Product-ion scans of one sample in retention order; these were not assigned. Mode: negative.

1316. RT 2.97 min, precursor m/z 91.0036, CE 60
strong (>30%): 75.291 69.008 57.566

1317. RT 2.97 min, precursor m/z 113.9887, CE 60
strong (>30%): 68.996 69.999
medium (5-30%): 113.989

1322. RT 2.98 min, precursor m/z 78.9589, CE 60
strong (>30%): 78.959
weak (<5%): 62.964

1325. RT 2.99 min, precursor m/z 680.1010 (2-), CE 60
strong (>30%): 300.999
medium (5-30%): 275.020 289.072 125.024 229.014 123.045 161.024 151.040 783.066 249.040 299.991 257.011 302.002 145.029 203.035 137.024 109.029 201.019

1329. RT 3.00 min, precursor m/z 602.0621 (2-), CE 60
strong (>30%): 300.999 275.020 289.072 467.026 493.005 123.045 109.029
medium (5-30%): 137.025 249.040 145.030 125.025 245.082 229.015 299.991 257.010 201.019 151.040 245.008

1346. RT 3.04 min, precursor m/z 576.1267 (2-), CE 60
strong (>30%): 125.024 151.040 289.072
medium (5-30%): 161.025 109.029 123.046 91.462 243.030 407.078 133.030 175.040 245.083 287.055 245.046 137.024 165.020 217.050 187.041

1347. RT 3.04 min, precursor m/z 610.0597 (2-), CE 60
strong (>30%): 300.999 125.024 275.019 467.025 137.025 305.067 493.005 167.035
medium (5-30%): 145.030 109.029 249.040 229.014 201.020 165.019 299.992 139.040 123.009 273.003

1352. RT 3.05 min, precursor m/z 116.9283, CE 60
strong (>30%): 116.929 99.926
weak (<5%): 73.029

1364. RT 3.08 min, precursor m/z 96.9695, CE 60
strong (>30%): 78.959
medium (5-30%): 96.970

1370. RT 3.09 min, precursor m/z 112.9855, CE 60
strong (>30%): 68.996
weak (<5%): 112.986

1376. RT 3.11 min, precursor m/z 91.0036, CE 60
strong (>30%): 66.481 50.950

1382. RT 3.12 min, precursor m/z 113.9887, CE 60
strong (>30%): 68.996 69.999
weak (<5%): 113.989

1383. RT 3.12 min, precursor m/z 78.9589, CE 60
strong (>30%): 78.959
weak (<5%): 62.964

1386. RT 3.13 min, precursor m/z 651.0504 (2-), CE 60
strong (>30%): 300.999 289.072 275.020 467.026 493.006 457.023 249.042
medium (5-30%): 109.030 123.045 137.024 229.014 299.991 125.024 145.030 245.010 173.025 201.019 151.040

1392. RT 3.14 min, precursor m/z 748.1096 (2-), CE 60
strong (>30%): 300.999
medium (5-30%): 249.040 275.020 229.014 231.030 125.025 299.991 302.002 201.019 145.030 203.036 257.009 123.045 283.996 173.024 137.024 289.071 109.030

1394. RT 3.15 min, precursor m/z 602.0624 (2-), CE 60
strong (>30%): 300.999 275.020 467.026 289.072 493.006 109.029 137.024 123.045
medium (5-30%): 229.014 249.040 125.024 145.029 299.992 245.082 151.040 173.024 201.020 273.004

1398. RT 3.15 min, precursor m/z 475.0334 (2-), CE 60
strong (>30%): 300.999 275.020 95.014 125.024 123.009 391.030
medium (5-30%): 229.014 145.029 201.020 173.025 257.010 117.035 362.028 245.009 169.014 124.017 203.034 390.529

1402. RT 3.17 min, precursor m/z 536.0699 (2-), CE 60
strong (>30%): 300.999
medium (5-30%): 275.020 91.459 229.014 249.040 299.990 145.030 289.071 125.025 283.997 173.024 302.003 123.045 109.030 185.025 151.040 161.025
weak (<5%): 231.030

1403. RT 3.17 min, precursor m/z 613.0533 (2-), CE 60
strong (>30%): 300.999 275.020 299.992
medium (5-30%): 322.984 229.014 137.025 125.025 161.025 109.030 249.042 289.073 203.035 145.029 257.009 302.000 440.986 428.987 123.045

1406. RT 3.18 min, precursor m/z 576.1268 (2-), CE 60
strong (>30%): 125.024 123.046 289.072 151.040 161.024
medium (5-30%): 109.030 243.030 91.458 91.464 177.020 255.031 133.029 122.038 947.166 1061.932 269.048 163.003 454.822

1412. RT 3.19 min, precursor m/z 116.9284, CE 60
strong (>30%): 116.929 99.926
medium (5-30%): 71.050
weak (<5%): 73.029

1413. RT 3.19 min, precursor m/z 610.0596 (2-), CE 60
strong (>30%): 300.999 91.462 125.025 275.020 493.006 137.024 467.028 305.066 145.029
medium (5-30%): 299.990 167.035 109.030 179.035 229.015 203.035 456.866 139.040 201.019

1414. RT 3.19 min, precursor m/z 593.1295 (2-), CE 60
strong (>30%): 177.019 125.024 289.072 407.077
medium (5-30%): 121.030 109.030 137.025 149.025 123.045 151.040 93.035 245.082 83.014 175.040 91.460 161.025 203.072 273.040

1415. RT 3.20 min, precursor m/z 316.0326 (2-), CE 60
strong (>30%): 124.017 125.025 169.014 316.034 300.999 123.009 95.014
medium (5-30%): 275.020 107.014 91.462 78.011 229.014 211.024 166.999 168.006 245.009 145.029 117.035

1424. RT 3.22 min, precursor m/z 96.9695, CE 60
strong (>30%): 78.959
medium (5-30%): 96.970

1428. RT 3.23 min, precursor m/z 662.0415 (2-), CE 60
strong (>30%): 300.999 275.019 137.024
medium (5-30%): 289.073 299.991 322.980 249.041 125.024 109.030 145.030 229.014 151.040 273.004 173.024 96.960 200.012 201.020 257.009

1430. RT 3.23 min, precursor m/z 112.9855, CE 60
strong (>30%): 68.996
weak (<5%): 112.986

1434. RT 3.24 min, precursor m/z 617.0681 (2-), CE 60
strong (>30%): 300.999 249.041
medium (5-30%): 275.019 229.014 203.035 231.030 125.025 147.046 299.991 201.018 161.025 289.073 175.041 145.030 109.030 123.045 257.011 173.024

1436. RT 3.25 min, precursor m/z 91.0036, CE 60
strong (>30%): 50.807 54.274

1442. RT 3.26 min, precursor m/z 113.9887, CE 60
strong (>30%): 68.996 69.999
weak (<5%): 113.989

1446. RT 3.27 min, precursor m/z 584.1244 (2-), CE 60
strong (>30%): 125.024
medium (5-30%): 151.040 177.019 289.072 161.025 123.045 109.030 175.040 167.035 243.031 121.030 137.025 407.079 165.020 149.025 287.057 83.014 133.029

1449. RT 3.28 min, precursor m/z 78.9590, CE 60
strong (>30%): 78.959
weak (<5%): 62.964

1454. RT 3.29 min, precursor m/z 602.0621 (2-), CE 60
strong (>30%): 300.999 275.019 467.025 289.072 493.005 123.045 109.029
medium (5-30%): 125.025 249.041 91.463 137.024 245.082 257.010 229.014 299.991 145.030 151.040 91.457

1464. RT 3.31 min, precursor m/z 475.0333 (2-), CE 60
strong (>30%): 300.998 123.009 275.020 125.024 95.014 229.014
medium (5-30%): 145.030 201.020 173.025 257.011 124.017 391.031 169.014 382.028 190.027 203.036 117.035 189.020

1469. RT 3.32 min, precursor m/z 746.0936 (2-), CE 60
strong (>30%): 125.024 300.999 289.072 407.078 161.025 467.025
medium (5-30%): 493.005 177.020 275.019 249.041 109.030 137.025 123.045 151.040 133.030 245.046 159.045 117.035

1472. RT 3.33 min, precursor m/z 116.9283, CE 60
strong (>30%): 116.929 99.926
weak (<5%): 73.030

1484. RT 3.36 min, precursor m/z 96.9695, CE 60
strong (>30%): 78.959
medium (5-30%): 96.970

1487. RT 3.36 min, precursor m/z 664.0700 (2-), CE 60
strong (>30%): 300.999 275.020 125.024 289.073 467.027 249.040 123.045 493.007 137.025 109.030 123.009 231.029 299.992
medium (5-30%): 151.040 245.010 145.029 95.014 273.004

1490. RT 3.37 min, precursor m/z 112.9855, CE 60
strong (>30%): 68.996
weak (<5%): 112.986

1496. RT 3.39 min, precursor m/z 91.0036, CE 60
strong (>30%): 83.641 67.446 82.661 84.619 51.688

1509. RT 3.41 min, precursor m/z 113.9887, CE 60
strong (>30%): 68.996 69.999
weak (<5%): 113.989

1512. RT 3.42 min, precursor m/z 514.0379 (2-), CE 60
strong (>30%): 249.040 301.000 275.021 248.033 231.030 229.014 125.025
medium (5-30%): 145.030 123.009 175.040 163.040 161.024 95.014 173.024 203.035 201.020 117.035 191.034

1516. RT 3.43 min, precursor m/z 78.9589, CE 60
strong (>30%): 78.959
weak (<5%): 62.964

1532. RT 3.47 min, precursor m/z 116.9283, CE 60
strong (>30%): 116.929 99.926
weak (<5%): 73.029

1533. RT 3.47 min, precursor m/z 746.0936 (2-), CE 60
strong (>30%): 125.024 300.999 289.072 407.077 161.024 467.024 493.005 109.030 275.020
medium (5-30%): 249.039 137.024 123.045 151.040 255.030 145.030 177.019 133.030 203.035

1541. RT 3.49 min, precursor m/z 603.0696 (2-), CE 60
strong (>30%): 300.999 275.020 125.024 289.071 249.040 169.014 343.010 159.045 229.014 137.025 315.015 123.045 109.030 123.009 203.036 145.030 299.020 151.040

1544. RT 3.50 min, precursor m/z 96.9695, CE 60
strong (>30%): 78.959
medium (5-30%): 96.970

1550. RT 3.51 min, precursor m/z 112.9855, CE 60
strong (>30%): 68.996
weak (<5%): 112.986

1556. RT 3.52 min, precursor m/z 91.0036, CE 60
strong (>30%): 54.959

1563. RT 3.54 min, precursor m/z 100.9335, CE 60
strong (>30%): 100.934
medium (5-30%): 83.931 73.029
weak (<5%): 59.014 68.887

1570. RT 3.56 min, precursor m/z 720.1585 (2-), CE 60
strong (>30%): 125.024 161.024
medium (5-30%): 289.072 243.030 407.077 151.040 109.030 123.045 287.056 175.040 133.030 137.025 177.020 245.082 203.072 245.046 165.019 164.011

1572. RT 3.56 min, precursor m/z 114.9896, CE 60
strong (>30%): 68.996
medium (5-30%): 97.931
weak (<5%): 69.999 114.990 78.959

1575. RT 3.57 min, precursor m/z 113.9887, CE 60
strong (>30%): 68.996 69.999
weak (<5%): 113.989

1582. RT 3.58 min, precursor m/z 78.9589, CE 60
strong (>30%): 78.959
weak (<5%): 62.964

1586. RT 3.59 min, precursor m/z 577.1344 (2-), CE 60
strong (>30%): 125.024 289.072 407.078 109.030 161.025 137.025
medium (5-30%): 123.045 151.040 245.082 133.030 149.025 255.031 175.040 187.040 177.019 83.014 164.011 339.089

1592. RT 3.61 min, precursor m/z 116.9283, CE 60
strong (>30%): 116.929 99.926
weak (<5%): 73.030

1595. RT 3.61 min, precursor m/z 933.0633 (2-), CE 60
strong (>30%): 300.999
medium (5-30%): 299.991 275.020 229.014 425.015 201.019 302.003 145.030 450.993 173.024 257.009 298.984 283.996 245.008 273.004
weak (<5%): 185.024 270.989 274.012

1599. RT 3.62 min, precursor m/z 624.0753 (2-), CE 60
strong (>30%): 300.999 249.041
medium (5-30%): 91.462 275.019 231.030 145.030 203.035 229.015 257.010 125.025 302.003 175.040 201.020 151.040 123.046 161.025 174.031 365.996

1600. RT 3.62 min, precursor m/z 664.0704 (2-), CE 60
strong (>30%): 300.999 275.019 289.072 125.025 299.991 493.004 123.009 467.026 249.040 95.014 109.029 123.045
medium (5-30%): 229.014 137.024 145.029 245.009 245.082 457.023

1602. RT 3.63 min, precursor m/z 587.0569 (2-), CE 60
strong (>30%): 301.000
medium (5-30%): 229.013 275.021 257.010 109.030 203.035 145.030 519.417 234.833 543.988 982.485 740.918 339.358 879.711 161.024 175.041 423.689 95.014

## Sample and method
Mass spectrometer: Thermo Q Exactive Orbitrap
Preparation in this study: Freeze-dried leaf powder extracted with cold 80% ethanol, sonicated, dried and reconstituted in 50% methanol; UHPLC BEH C18 with water/methanol 0.1% formic acid gradient, Q Exactive Orbitrap, positive and negative modes.
Study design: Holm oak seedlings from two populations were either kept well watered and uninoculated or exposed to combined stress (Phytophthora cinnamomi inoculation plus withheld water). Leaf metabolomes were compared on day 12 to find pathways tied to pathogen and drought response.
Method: negative mode
Run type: pooled QC
Sample: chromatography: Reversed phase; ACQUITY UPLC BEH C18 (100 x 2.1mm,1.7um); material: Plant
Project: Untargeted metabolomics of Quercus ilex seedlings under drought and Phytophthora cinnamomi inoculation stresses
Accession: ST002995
